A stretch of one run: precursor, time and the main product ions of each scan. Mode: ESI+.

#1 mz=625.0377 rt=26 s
Dominant, > 60 %	622.0291
Minor, 5–25 %	540.0065; 623.0321

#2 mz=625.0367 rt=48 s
Dominant, > 60 %	622.0292
Minor, 5–25 %	540.0068; 623.0323

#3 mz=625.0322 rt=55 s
Dominant, > 60 %	622.0288
Minor, 5–25 %	540.0065; 623.0316
Trace, ≤ 5 %	477.9911

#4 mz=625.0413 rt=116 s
Dominant, > 60 %	622.0286
Minor, 5–25 %	540.0068; 623.0317

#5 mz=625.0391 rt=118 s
Dominant, > 60 %	622.0292
Minor, 5–25 %	540.0068; 623.0322

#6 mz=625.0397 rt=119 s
Dominant, > 60 %	622.0293
Minor, 5–25 %	540.0071; 623.0322
Trace, ≤ 5 %	477.9900

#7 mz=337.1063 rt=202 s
Dominant, > 60 %	207.0552; 335.1584
Major, 25–60 %	161.0673; 233.0719; 287.1433; 291.1243; 313.1346; 331.2162

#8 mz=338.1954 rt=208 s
Dominant, > 60 %	251.0784; 277.0962; 293.1398; 315.1563; 315.6642
Major, 25–60 %	89.0577; 183.0803; 207.0467; 233.0754

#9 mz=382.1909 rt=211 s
Dominant, > 60 %	382.1915
Major, 25–60 %	331.2148; 379.6825
Minor, 5–25 %	349.1884

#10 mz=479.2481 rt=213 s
Dominant, > 60 %	476.2387; 479.2485
Major, 25–60 %	476.7391; 477.2417
Minor, 5–25 %	87.0402; 89.0568; 111.0415; 133.0834; 217.1053; 251.0794; 261.1292; 277.0946; 305.1512; 313.1317; 349.1862; 379.1854; 393.2142; 415.2008; 454.7237; 477.7424

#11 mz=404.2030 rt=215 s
Dominant, > 60 %	404.2041
Minor, 5–25 %	99.0382; 185.0803; 303.1385; 305.1579; 347.1661; 349.1825; 375.2032; 379.1862; 401.1974; 401.6992

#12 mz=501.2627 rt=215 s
Dominant, > 60 %	501.2593
Major, 25–60 %	498.2534; 498.7542
Minor, 5–25 %	89.0570; 217.1052; 261.1324; 349.1851; 476.2400; 476.7426; 499.2539
Trace, ≤ 5 %	87.0407; 111.0408; 133.0847; 173.0755; 199.1011; 207.0547; 251.0801; 263.1202; 287.1504; 437.2321

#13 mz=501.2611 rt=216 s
Dominant, > 60 %	501.2613
Major, 25–60 %	498.2538; 498.7530
Minor, 5–25 %	89.0568; 111.0419; 133.0858; 155.0679; 217.1062; 261.1277; 277.0950; 349.1856; 393.2110; 437.2375; 476.2378; 499.2590; 499.7577
Trace, ≤ 5 %	87.0405; 137.0562; 177.1125; 199.0955; 207.0375; 233.0689; 251.0813; 305.1558; 321.1194; 350.1918; 419.2284; 476.7420

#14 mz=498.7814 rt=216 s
Dominant, > 60 %	89.0572; 111.0414; 133.0829; 261.1312; 305.1601; 349.1846; 437.2373; 476.2369
Major, 25–60 %	95.0448; 173.0807; 177.1199; 243.1188; 251.0883; 277.0959; 393.2156; 459.2184; 476.7344; 481.2677

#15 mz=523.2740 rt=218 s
Dominant, > 60 %	523.2726
Major, 25–60 %	520.2657; 520.7668
Minor, 5–25 %	89.0571; 305.1547; 393.2094; 498.2490; 521.2670
Trace, ≤ 5 %	87.0422; 111.0400; 133.0851; 155.0671; 173.0770; 199.1000; 207.0542; 251.0776; 261.1331; 349.1831; 437.2356; 498.7598; 499.2481; 521.7681

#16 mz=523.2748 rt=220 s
Dominant, > 60 %	523.2739
Major, 25–60 %	89.0577; 133.0837; 520.2651; 520.7640
Minor, 5–25 %	87.0414; 99.0437; 111.0411; 113.0561; 134.0870; 137.0575; 155.0707; 156.0722; 157.0847; 177.1148; 199.0947; 239.1521; 243.1201; 261.1310; 277.0949; 287.1512; 331.1802; 332.1667; 349.1844; 393.2079; 437.2364; 481.2753; 521.2737; 521.7658

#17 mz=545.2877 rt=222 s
Dominant, > 60 %	545.2859
Major, 25–60 %	542.2780; 542.7774
Minor, 5–25 %	133.0837; 261.1316; 393.2131; 437.2344; 543.2786
Trace, ≤ 5 %	89.0574; 111.0418; 155.0682; 173.0782; 177.1110; 217.1051; 305.1584; 349.1847; 481.2640; 520.2609; 520.7670; 521.2609; 543.7808

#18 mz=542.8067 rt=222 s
Dominant, > 60 %	89.0576; 133.0843; 393.2083; 520.2653
Major, 25–60 %	261.1321; 349.1838; 437.2354
Minor, 5–25 %	87.0419; 111.0419; 153.0522; 155.0678; 173.0771; 177.1105; 195.1246; 199.0966; 217.1044; 239.1533; 243.1211; 277.0978; 287.1559; 305.1592; 350.1852; 366.1727; 375.2082; 394.2155; 419.2229; 438.2381; 481.2619; 503.2459; 520.7628; 521.2587; 525.2878

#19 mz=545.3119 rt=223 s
Dominant, > 60 %	89.0573; 133.0844; 542.2793
Major, 25–60 %	111.0417; 155.0697; 177.1128; 337.1082; 542.7783
Minor, 5–25 %	95.0473; 99.0393; 113.0587; 134.0878; 137.0592; 139.0706; 173.0788; 175.0998; 195.1213; 199.0974; 217.1021; 233.0743; 239.1555; 243.1222; 261.1324; 267.0562; 277.0939; 283.1765; 285.0651; 287.1501; 305.1615; 327.2028; 349.1805; 375.1981; 393.2107; 437.2371; 543.2773; 543.7910

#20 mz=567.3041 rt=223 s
Dominant, > 60 %	567.2982
Major, 25–60 %	564.2919
Minor, 5–25 %	393.2119; 564.7930; 565.2933
Trace, ≤ 5 %	87.0418; 89.0571; 133.0827; 155.0686; 177.1111; 217.1057; 261.1321; 305.1579; 349.1854; 437.2375; 481.2588; 542.2762; 542.7825; 565.7959

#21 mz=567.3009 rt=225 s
Dominant, > 60 %	567.2997
Major, 25–60 %	564.2916
Minor, 5–25 %	89.0568; 133.0845; 393.2104; 437.2347; 564.7898; 565.2923
Trace, ≤ 5 %	87.0413; 131.0678; 137.0570; 155.0705; 177.1128; 199.0955; 200.1049; 217.1021; 243.1231; 251.0816; 261.1324; 287.1503; 305.1570; 331.1760; 349.1867; 419.2249; 438.2375; 481.2598; 482.2681; 525.2933; 542.2784; 542.7997

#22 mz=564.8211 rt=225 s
Dominant, > 60 %	89.0568; 133.0851
Major, 25–60 %	177.1093; 349.1858; 393.2100; 481.2672
Minor, 5–25 %	87.0415; 95.0473; 99.0406; 109.0629; 111.0423; 113.0574; 134.0922; 137.0589; 151.0990; 155.0681; 173.0784; 175.0976; 199.0925; 217.1040; 239.1501; 243.1241; 261.1294; 277.0930; 283.1797; 305.1596; 321.1251; 331.1778; 375.1989; 394.2143; 437.2377; 482.2651; 525.2943; 526.2914; 542.2780; 542.7773

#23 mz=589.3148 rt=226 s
Dominant, > 60 %	589.3118
Major, 25–60 %	586.3036
Minor, 5–25 %	133.0839; 586.8047; 587.3075
Trace, ≤ 5 %	89.0572; 177.1115; 243.1228; 261.1342; 305.1571; 349.1840; 393.2124; 437.2388; 481.2634; 564.2932; 564.7910; 587.8093

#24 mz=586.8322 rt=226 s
Dominant, > 60 %	133.0847; 437.2373
Major, 25–60 %	89.0574; 155.0709; 177.1124; 217.1048; 261.1316; 305.1561; 349.1854; 393.2095; 481.2663
Minor, 5–25 %	87.0393; 95.0478; 113.0568; 137.0580; 151.0966; 173.0789; 175.0958; 195.1254; 199.0968; 243.1236; 262.1347; 287.1469; 331.1771; 419.2232; 438.2386; 525.2849; 558.0223; 564.2990; 565.2881

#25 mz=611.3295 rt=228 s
Dominant, > 60 %	611.3252
Major, 25–60 %	608.3171
Minor, 5–25 %	89.0564; 133.0844; 608.8182; 609.3206
Trace, ≤ 5 %	177.1115; 217.1062; 261.1325; 305.1586; 349.1836; 393.0979; 393.2102; 437.2341; 481.2662; 586.3027; 609.8218

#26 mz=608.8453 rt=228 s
Dominant, > 60 %	133.0845
Major, 25–60 %	89.0565; 261.1313; 305.1570; 349.1859; 393.2123; 437.2366; 481.2637
Minor, 5–25 %	87.0411; 111.0414; 113.0574; 131.0680; 134.0876; 155.0698; 157.0836; 173.0787; 175.0933; 177.1110; 199.0950; 217.1037; 239.1498; 243.1221; 287.1490; 331.1767; 394.2142; 438.2431; 482.2675; 525.2905; 547.2684; 586.2970; 586.8062; 591.2997

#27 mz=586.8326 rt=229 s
Dominant, > 60 %	133.0835
Major, 25–60 %	89.0570; 177.1122
Minor, 5–25 %	81.0308; 87.0426; 95.0480; 99.0400; 109.0646; 113.0569; 131.0682; 135.0737; 137.0563; 155.0699; 175.0975; 181.0861; 195.1225; 199.0989; 221.1375; 239.1452; 243.1226; 287.1507; 305.1627; 331.1776; 349.1836; 375.2001; 393.2120; 419.2288; 437.2364; 481.2616; 525.2792; 558.0129; 564.2929
Trace, ≤ 5 %	111.0438; 245.1313; 565.2992

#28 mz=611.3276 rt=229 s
Dominant, > 60 %	611.3252
Major, 25–60 %	608.3165
Minor, 5–25 %	89.0567; 133.0846; 437.2361; 608.8165; 609.3201
Trace, ≤ 5 %	87.0410; 111.0428; 113.0566; 177.1127; 217.1055; 243.1195; 261.1315; 305.1598; 349.1845; 393.2105; 438.2409; 481.2655; 525.2883; 586.3044; 609.8196

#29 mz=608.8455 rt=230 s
Dominant, > 60 %	133.0847
Major, 25–60 %	89.0567; 177.1121; 305.1574; 349.1848; 393.2111; 437.2338; 481.2635
Minor, 5–25 %	87.0429; 95.0472; 111.0423; 113.0585; 131.0690; 134.0850; 137.0582; 144.0744; 155.0701; 173.0776; 199.0947; 217.1053; 239.1503; 243.1236; 261.1317; 287.1483; 375.2015; 393.1036; 394.2162; 419.2263; 438.2383; 463.2511; 482.2678; 525.2868; 565.2841; 569.3115; 586.2985; 586.8027

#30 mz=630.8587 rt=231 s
Dominant, > 60 %	89.0568; 133.0853
Major, 25–60 %	177.1115; 261.1307; 305.1577; 349.1845; 393.2115; 437.2366; 481.2635
Minor, 5–25 %	87.0411; 99.0429; 111.0416; 134.0896; 137.0586; 155.0689; 173.0759; 195.1208; 199.0959; 217.1038; 221.1398; 239.1511; 243.1235; 283.1751; 287.1492; 306.1596; 331.1753; 375.1988; 394.2186; 419.2290; 459.2225; 463.2550; 482.2636; 525.2885; 569.3120; 608.3211; 609.3139

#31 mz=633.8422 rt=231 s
Dominant, > 60 %	633.8405
Major, 25–60 %	630.3294; 630.8303
Minor, 5–25 %	89.0573; 133.0847; 261.1307; 305.1574; 349.1854; 393.2111; 437.2359; 481.2607; 525.2905; 631.3353; 631.8320
Trace, ≤ 5 %	87.0408; 111.0424; 155.0682; 173.0794; 177.1110; 217.1053; 243.1234; 287.1508; 331.1775; 375.1973; 394.2108; 395.2084; 482.2621; 608.3151; 608.8229; 609.3071; 632.3273

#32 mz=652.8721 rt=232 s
Dominant, > 60 %	133.0841
Major, 25–60 %	89.0579; 177.1109; 437.2355
Minor, 5–25 %	87.0424; 111.0437; 113.0599; 125.0582; 131.0697; 134.0892; 137.0580; 155.0673; 173.0778; 175.0954; 199.0963; 217.1033; 219.1212; 239.1504; 243.1217; 261.1310; 265.1657; 283.1735; 287.1461; 305.1614; 327.2017; 331.1804; 349.1844; 375.2039; 393.2112; 438.2436; 459.2224; 481.2642; 525.2893; 630.3297; 630.8340; 651.3177

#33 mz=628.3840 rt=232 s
Dominant, > 60 %	133.0846; 437.2362
Major, 25–60 %	89.0562; 177.1120; 305.1591; 349.1836; 393.2103; 481.2623; 525.2888
Minor, 5–25 %	87.0423; 107.0673; 111.0431; 113.0566; 134.0888; 137.0588; 155.0690; 166.0907; 173.0815; 175.0917; 199.0967; 217.1038; 243.1203; 261.1301; 283.1740; 287.1506; 331.1775; 394.2119; 419.2278; 482.2678; 526.2870; 569.3211; 608.3187; 613.3311; 625.0297; 625.2975; 626.2981

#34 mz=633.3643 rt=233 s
Dominant, > 60 %	133.0847
Major, 25–60 %	89.0577; 177.1125; 630.3297; 630.8295
Minor, 5–25 %	87.0410; 91.0455; 111.0414; 113.0581; 131.0661; 137.0609; 151.0982; 155.0699; 195.1282; 199.0956; 217.1086; 221.1366; 239.1510; 243.1210; 261.1328; 287.1487; 305.1593; 327.2061; 331.1766; 333.0660; 349.1843; 375.2067; 385.0535; 393.2076; 419.2271; 437.2377; 463.2498; 481.2624; 525.2912; 569.3105; 631.3301

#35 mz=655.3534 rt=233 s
Dominant, > 60 %	655.3516
Major, 25–60 %	652.3420
Minor, 5–25 %	89.0572; 133.0835; 393.2133; 437.2384; 652.8446; 653.3453
Trace, ≤ 5 %	131.0678; 155.0704; 177.1116; 243.1221; 261.1320; 287.1499; 305.1606; 349.1815; 394.2100; 438.2453; 481.2629; 482.2639; 525.2920; 630.3289; 653.8460

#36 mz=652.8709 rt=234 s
Dominant, > 60 %	133.0849
Major, 25–60 %	89.0564; 177.1119; 261.1329; 349.1853; 393.2108; 437.2373; 481.2645; 525.2883
Minor, 5–25 %	87.0418; 90.0597; 111.0414; 113.0564; 134.0896; 137.0603; 155.0701; 175.0967; 195.1201; 199.0970; 217.1023; 239.1481; 243.1235; 283.1768; 287.1498; 305.1584; 331.1760; 333.0608; 419.2249; 438.2382; 463.2487; 482.2651; 503.2409; 526.2856; 569.3135; 630.3359

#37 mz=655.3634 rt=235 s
Dominant, > 60 %	133.0847; 652.3415
Major, 25–60 %	89.0570; 177.1126; 652.8438
Minor, 5–25 %	87.0417; 90.0603; 95.0461; 111.0416; 113.0568; 131.0691; 134.0888; 137.0588; 155.0711; 175.0954; 199.0973; 217.1020; 239.1470; 243.1232; 245.1394; 261.1284; 283.1769; 287.1488; 305.1577; 327.2034; 349.1841; 375.2033; 393.2093; 437.2392; 463.2639; 481.2661; 482.2697; 525.2915; 526.2948; 653.3431; 653.8563

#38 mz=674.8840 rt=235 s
Dominant, > 60 %	133.0842
Major, 25–60 %	89.0573; 177.1096; 305.1560; 349.1841; 393.2131; 437.2377; 481.2638
Minor, 5–25 %	87.0420; 111.0410; 113.0581; 131.0698; 134.0851; 155.0685; 195.1253; 199.0952; 217.1050; 239.1507; 243.1225; 261.1317; 269.1404; 283.1749; 287.1462; 306.1619; 327.2053; 331.1745; 371.2298; 375.2058; 419.2246; 438.2432; 482.2649; 525.2889; 526.2891; 569.3187; 653.3315

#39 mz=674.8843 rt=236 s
Dominant, > 60 %	133.0837
Major, 25–60 %	89.0575; 177.1109; 393.2130; 437.2348; 481.2646
Minor, 5–25 %	87.0412; 111.0419; 113.0577; 131.0694; 134.0836; 137.0586; 144.0781; 155.0672; 166.0930; 175.0978; 199.0957; 217.1012; 221.1385; 239.1450; 243.1244; 261.1346; 283.1765; 287.1503; 305.1562; 331.1742; 349.1850; 375.2032; 394.2124; 438.2424; 463.2550; 525.2880; 526.2953; 569.3205; 652.3471
Trace, ≤ 5 %	327.1987

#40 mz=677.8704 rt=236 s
Dominant, > 60 %	677.8650
Major, 25–60 %	133.0844; 674.3547; 674.8601
Minor, 5–25 %	89.0570; 177.1123; 261.1333; 305.1569; 331.1772; 349.1893; 393.2133; 437.2372; 481.2658; 525.2916; 675.3622
Trace, ≤ 5 %	87.0421; 111.0423; 113.0559; 134.0885; 137.0562; 155.0684; 175.1003; 199.0966; 217.1032; 221.1376; 239.1515; 287.1486; 375.2014; 394.2053; 419.2262; 438.2371; 463.2529; 526.2925; 569.3105; 675.8561; 676.3527

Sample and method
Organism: Leptospira
MS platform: maXis
Medium: minimal medium
Method: C18 LC-MS/MS positive mode, maXis
Strain: V10
Title: Leptospira-media-test
